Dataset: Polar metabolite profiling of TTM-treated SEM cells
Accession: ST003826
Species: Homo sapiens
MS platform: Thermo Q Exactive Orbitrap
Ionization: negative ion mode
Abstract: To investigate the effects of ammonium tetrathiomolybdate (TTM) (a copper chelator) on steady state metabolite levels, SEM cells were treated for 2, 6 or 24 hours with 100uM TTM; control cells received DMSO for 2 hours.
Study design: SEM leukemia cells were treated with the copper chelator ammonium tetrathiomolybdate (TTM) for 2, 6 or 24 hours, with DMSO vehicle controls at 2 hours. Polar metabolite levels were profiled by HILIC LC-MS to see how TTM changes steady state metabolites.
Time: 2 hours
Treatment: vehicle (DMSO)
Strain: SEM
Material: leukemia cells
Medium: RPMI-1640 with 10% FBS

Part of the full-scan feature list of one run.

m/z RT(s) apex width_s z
159.030 670 4.8e5 31 -
189.004 670 3.1e5 13 -
232.046 670 2.5e5 22 -
264.044 670 2.4e5 20 -
483.098 670 2.3e5 12 -
294.046 670 2.2e5 8 -
301.020 670 2.1e5 8 -
465.032 671 1.2e6 21 1
366.067 671 7.6e5 28 -
385.098 671 4.1e5 23 -
381.067 671 4.0e5 61 -
417.067 671 3.7e5 50 -
230.030 671 2.8e5 37 -
110.991 671 2.5e5 12 -
173.045 671 2.3e5 15 -
297.046 671 2.2e5 19 -
303.083 672 8.6e5 13 -
163.113 674 3.0e5 397 -
285.072 674 3.0e5 12 -
73.029 674 2.0e5 6 -
118.994 675 1.6e6 5 -
360.057 675 4.7e5 29 -
257.981 676 3.2e6 6 -
262.025 676 2.8e6 6 1
368.976 676 1.4e6 15 1
303.999 676 1.3e6 13 -
134.046 676 1.2e6 14 -
319.011 676 1.1e6 5 -
101.005 676 1.1e6 5 -
259.984 676 7.9e5 5 -
397.963 676 7.9e5 7 -
308.981 676 6.9e5 6 -
152.989 676 6.3e5 9 -
138.986 676 5.3e5 6 -
304.011 676 5.0e5 12 -
446.953 676 4.9e5 15 -
276.987 676 4.6e5 6 -
239.040 676 3.3e5 10 -
363.037 676 2.5e5 17 -
247.026 676 2.3e5 15 -
390.067 676 2.2e5 28 -
119.002 677 2.3e6 13 -
293.032 677 2.1e6 6 -
206.030 677 1.7e6 15 -
365.016 677 8.8e5 26 -
307.988 677 8.1e5 14 -
219.031 677 7.2e5 17 -
292.036 677 5.3e5 8 -
402.010 677 4.7e5 16 -
375.037 677 4.3e5 30 -
333.026 677 4.1e5 17 -
74.001 677 3.8e5 16 -
116.035 677 3.7e5 14 -
184.985 677 3.7e5 20 -
260.992 677 3.1e5 8 -
403.032 677 3.0e5 24 -
321.000 677 2.6e5 34 -
322.077 677 2.4e5 28 -
236.970 678 4.4e5 13 -
350.965 678 2.8e5 8 -
159.010 679 2.7e6 12 -
101.005 679 1.4e6 9 -
202.004 679 1.1e6 14 -
144.994 679 7.5e5 7 -
362.993 679 7.2e5 158 -
140.980 679 6.4e5 16 -
158.014 679 5.7e5 12 -
334.985 679 4.8e5 13 -
282.957 679 3.0e5 12 -
404.937 679 2.5e5 8 -
200.997 679 2.4e5 16 -
333.999 679 2.1e5 8 -
123.902 679 1.9e5 7 -
192.981 681 1.2e6 10 -
262.949 681 4.2e5 7 -
100.008 681 3.5e5 13 -
314.948 681 3.1e5 6 -
420.078 681 2.2e5 19 -
362.073 681 2.2e5 49 -
260.986 682 7.8e5 14 -
349.002 682 6.3e5 15 -
292.019 682 3.6e5 21 -
282.083 682 3.0e5 9 -
270.958 682 2.8e5 10 -
188.020 682 2.3e5 16 -
383.083 682 2.3e5 21 -
143.998 682 2.1e5 6 -
118.994 683 2.8e6 14 -
119.004 683 1.0e6 16 -
290.020 683 9.7e5 17 -
239.004 683 6.3e5 16 -
119.008 683 3.7e5 9 -
216.051 683 2.5e5 5 -
364.020 683 2.3e5 17 -
300.036 684 9.9e5 14 -
252.998 684 5.6e5 14 -
348.057 684 5.4e5 18 -
258.025 684 3.8e5 47 -
344.008 684 2.7e5 15 -
365.034 684 2.6e5 9 -
439.072 684 2.0e5 22 -
419.083 684 2.0e5 21 -
201.004 685 1.3e6 21 -
335.073 685 1.2e6 33 1
222.061 685 2.6e5 36 -
227.019 685 2.5e5 19 -
334.046 686 1.8e6 18 -
292.067 686 6.1e5 16 -
359.073 686 4.1e5 15 -
364.032 686 3.7e5 13 -
378.067 686 2.4e5 64 -
465.087 686 1.9e5 12 -
116.983 688 1.0e6 22 -
351.056 688 7.1e5 45 -
212.020 688 6.5e5 12 -
450.088 688 2.9e5 22 -
330.046 688 2.6e5 21 -
439.034 689 8.6e5 12 -
261.061 689 2.8e5 36 -
448.969 689 2.7e5 6 -
304.067 689 2.6e5 18 -
237.999 689 2.5e5 11 -
390.981 690 3.5e5 7 -
344.062 690 2.4e5 16 -
268.039 690 2.4e5 9 -
139.040 690 2.2e5 18 -
460.899 690 1.9e5 9 -
343.030 691 9.0e5 16 -
407.027 691 8.2e5 12 -
394.031 691 6.2e5 15 -
168.981 691 5.0e5 9 -
417.051 691 4.3e5 11 -
465.068 691 2.8e5 24 -
371.083 691 2.3e5 6 -
370.992 691 2.2e5 5 -
395.027 692 1.9e6 16 1
345.046 692 1.6e6 19 1
424.041 692 1.5e6 12 -
301.056 692 5.5e5 28 -
165.033 692 4.2e5 18 -
307.029 692 3.4e5 18 -
247.007 692 3.3e5 18 -
440.997 692 3.0e5 13 -
495.043 692 2.8e5 13 -
230.975 692 2.8e5 26 -
185.020 692 2.7e5 12 -
322.980 692 2.5e5 326 -
273.061 692 1.9e5 19 -
87.009 693 1.4e6 25 -
441.049 693 1.3e6 14 -
364.051 693 5.9e5 32 -
352.981 693 5.2e5 15 -
497.058 693 4.8e5 8 -
189.004 693 2.9e5 23 -
144.030 693 2.5e5 23 -
262.025 695 3.1e6 5 1
250.950 695 2.9e6 15 -
232.014 695 2.2e6 13 -
100.988 695 1.6e6 10 -
353.053 695 1.4e6 6 -
381.048 695 1.3e6 18 -
257.981 695 1.2e6 6 -
276.072 695 1.0e6 15 -
323.042 695 8.8e5 6 -
113.024 695 5.8e5 39 -
396.970 695 4.9e5 71 -
383.063 695 4.4e5 25 -
260.009 695 4.1e5 15 -
392.976 695 3.9e5 11 -
206.960 695 3.7e5 14 -
416.943 695 3.4e5 7 -
275.021 695 3.2e5 11 -
259.984 695 3.2e5 14 -
380.052 695 3.1e5 23 -
207.051 695 3.1e5 26 -
352.057 695 3.0e5 25 -
173.026 695 2.7e5 18 -
303.072 695 2.4e5 37 -
239.019 695 2.3e5 21 -
406.043 695 2.2e5 13 -
260.992 695 2.2e5 13 -
328.927 696 2.6e6 13 1
303.999 696 2.5e6 10 -
426.057 696 1.5e6 15 -
261.005 696 1.4e6 18 -
161.026 696 1.1e6 13 -
396.046 696 9.9e5 14 -
418.959 696 7.8e5 16 -
134.975 696 7.1e5 12 -
134.047 696 4.5e5 68 -
338.966 696 4.2e5 15 -
308.062 696 3.8e5 37 -
158.009 696 3.1e5 8 -
289.996 696 2.4e5 8 -
380.027 696 2.3e5 9 -
216.979 697 1.6e6 13 -
245.010 697 1.2e6 14 -
367.032 697 1.2e6 14 -
235.026 697 1.1e6 16 -
220.949 697 4.7e5 9 -
215.983 697 4.3e5 12 -
366.036 697 3.6e5 15 -
234.030 697 3.3e5 7 -
191.036 697 3.2e5 8 -
139.003 697 2.5e5 12 -
146.025 697 1.9e5 8 -
321.008 698 8.3e5 26 1
202.941 698 7.9e5 22 -
186.965 698 4.6e5 25 -
244.014 698 3.0e5 12 -
166.965 698 2.7e5 8 -
272.012 698 2.4e5 9 -
292.960 698 2.2e5 12 -
88.979 698 1.9e5 14 -
322.971 699 2.7e6 13 1
276.004 699 1.9e6 15 -
203.983 699 1.5e6 14 -
336.057 699 1.3e6 33 -
110.970 699 9.8e5 37 -
443.013 699 9.6e5 15 -
114.984 699 6.1e5 14 -
88.966 699 5.5e5 15 -
411.039 699 4.3e5 14 -
88.994 699 3.3e5 25 -
144.945 699 3.2e5 21 -
290.947 699 3.1e5 34 -
88.978 699 2.9e5 15 -
88.998 699 2.8e5 11 -
216.939 699 2.4e5 22 -
221.939 700 3.0e6 16 -
299.916 700 2.6e6 15 1
340.982 700 8.3e5 19 -
388.948 700 3.6e5 12 -
413.002 700 3.5e5 15 -
209.026 700 3.5e5 8 -
306.925 700 3.5e5 19 -
494.078 700 3.1e5 19 -
404.083 700 2.7e5 40 -
617.153 700 2.6e5 14 -
160.030 700 2.3e5 9 -
305.061 700 2.2e5 18 -
166.975 700 2.0e5 8 -
594.926 700 2.0e5 9 -
376.894 702 8.6e5 15 -
236.041 702 6.8e5 16 -
112.985 702 3.8e5 70 -
300.913 703 2.0e6 14 -
226.932 703 1.3e6 15 -
154.947 703 1.1e6 14 -
131.998 703 1.1e6 14 -
241.994 703 4.5e5 18 -
307.066 703 2.4e5 13 -
337.060 703 2.2e5 8 -
149.954 704 1.1e6 15 -
288.036 704 7.1e5 27 -
504.943 704 5.4e5 19 -
310.971 704 4.5e5 19 -
282.957 704 4.3e5 15 -
186.969 704 4.3e5 15 -
310.049 704 3.0e5 36 -
333.082 704 2.9e5 49 -
300.075 704 2.6e5 27 -
588.074 704 2.6e5 11 -
128.968 704 2.4e5 15 -
714.982 704 2.3e5 12 -
290.996 704 2.0e5 13 -
200.965 705 1.3e6 37 -
338.072 705 3.4e5 25 -
411.078 705 1.9e5 28 -
424.054 706 2.7e5 34 -
333.026 706 2.1e5 12 -
252.998 706 2.0e5 11 -
465.068 706 1.9e5 6 -
425.094 707 6.3e5 15 -
89.011 707 4.6e5 12 -
88.995 707 3.1e5 22 -
240.999 707 2.5e5 15 -
219.051 707 2.2e5 39 -
279.053 709 2.5e5 11 -
402.995 710 8.3e5 19 -
363.093 710 5.8e5 11 -
231.051 710 2.7e5 33 -
88.991 711 1.7e6 26 -
442.017 711 7.0e5 20 -
71.014 711 3.6e5 72 -
392.083 711 2.8e5 49 -
98.967 711 2.6e5 128 -
170.009 711 2.0e5 16 -
138.970 712 1.5e6 12 -
278.051 712 1.1e6 18 -
214.035 712 8.8e5 19 -
209.975 712 7.4e5 30 -
447.077 712 3.1e5 34 -
246.061 712 3.0e5 33 -
405.047 712 2.3e5 15 -
227.201 712 2.1e5 16 -
192.051 712 1.9e5 21 -
210.972 713 3.2e6 29 -
198.004 713 1.2e6 43 -
282.993 713 8.6e5 65 -
264.036 713 4.1e5 23 -
243.050 713 3.9e5 21 -
235.009 713 3.7e5 19 -
297.046 713 2.5e5 35 -
269.041 713 2.2e5 34 -
281.996 713 2.2e5 23 -
228.999 713 2.1e5 15 -
211.972 713 1.9e5 28 -
313.004 714 2.2e6 156 1
170.993 714 3.3e5 19 -
118.942 716 4.5e5 13 -
216.909 716 3.0e5 9 -
312.942 716 3.0e5 23 -
322.078 716 2.8e5 18 -
328.979 716 2.4e5 8 -
380.083 717 1.4e6 16 1
186.004 717 4.9e5 16 -
208.937 717 2.8e5 14 -
327.056 717 2.3e5 19 -
142.014 717 2.1e5 22 -
96.960 718 1.8e6 15 -
174.040 718 8.5e5 15 -
312.007 718 6.4e5 151 -
262.056 718 5.5e5 32 -
274.056 718 4.5e5 22 -
336.093 718 4.0e5 14 -
370.078 718 2.5e5 20 -
246.990 719 1.6e6 12 -
318.046 719 1.5e6 19 1
234.025 719 5.9e5 18 -
287.004 719 4.1e5 15 -
139.003 719 3.9e5 66 -
246.025 719 2.3e5 16 -
160.061 720 4.6e5 13 -
193.007 720 2.1e5 29 -
221.019 720 2.0e5 26 -
238.028 720 2.0e5 8 -
272.041 721 3.3e6 16 1
271.009 721 2.9e6 19 1
402.011 721 2.8e5 29 -
145.050 721 2.2e5 191 -
131.035 723 1.4e6 16 -
311.004 723 8.7e5 18 -
359.062 723 5.0e5 52 -
366.927 723 4.5e5 27 -
204.023 723 3.0e5 13 -
248.054 723 2.6e5 12 -
288.949 724 2.2e6 36 -
270.938 724 5.6e5 35 -
85.029 724 5.2e5 19 -
289.949 724 2.4e5 38 -
256.236 724 2.2e5 137 -
287.953 725 5.9e5 33 -
329.062 725 3.1e5 16 -
109.029 725 2.0e5 39 -
244.046 726 3.4e6 14 1
173.009 726 2.5e6 15 1
338.988 726 1.2e6 31 -
142.051 726 2.9e5 25 -
126.019 726 2.7e5 84 -
210.004 726 2.4e5 19 -
302.996 726 2.1e5 8 -
366.067 727 8.6e5 20 -
247.045 727 6.0e5 67 -
119.035 727 2.0e5 45 -
183.013 727 1.9e5 19 -
110.024 729 5.5e5 39 -
129.038 729 2.6e5 53 -
604.069 729 2.4e5 13 -
157.087 729 2.3e5 418 -
200.997 729 2.2e5 401 -
507.079 730 4.6e5 19 -
334.041 730 2.4e5 12 -
279.052 731 2.6e6 7 -
351.037 731 1.7e6 7 -
232.014 731 1.2e6 6 -
257.981 731 9.9e5 11 -
226.035 731 2.9e5 40 -
394.986 731 2.4e5 7 -
205.035 732 3.5e6 40 1
235.045 732 2.3e6 20 1
310.988 732 4.4e5 29 -
389.985 732 2.7e5 45 -
191.012 732 2.6e5 21 -
388.965 733 2.2e5 22 -
279.018 733 2.2e5 19 -
197.977 736 3.0e5 18 -
493.082 736 2.2e5 64 -
197.009 737 2.2e6 20 1
111.008 737 2.0e6 31 -
278.015 737 1.9e6 25 -
375.057 737 1.2e6 59 -
157.014 737 1.1e6 18 -
453.088 737 1.0e6 35 1
277.020 737 9.3e5 20 -
302.051 737 9.0e5 25 1
155.035 737 6.3e5 17 -
294.993 737 5.1e5 33 -
372.970 737 2.9e5 27 -
316.067 737 1.9e5 41 -
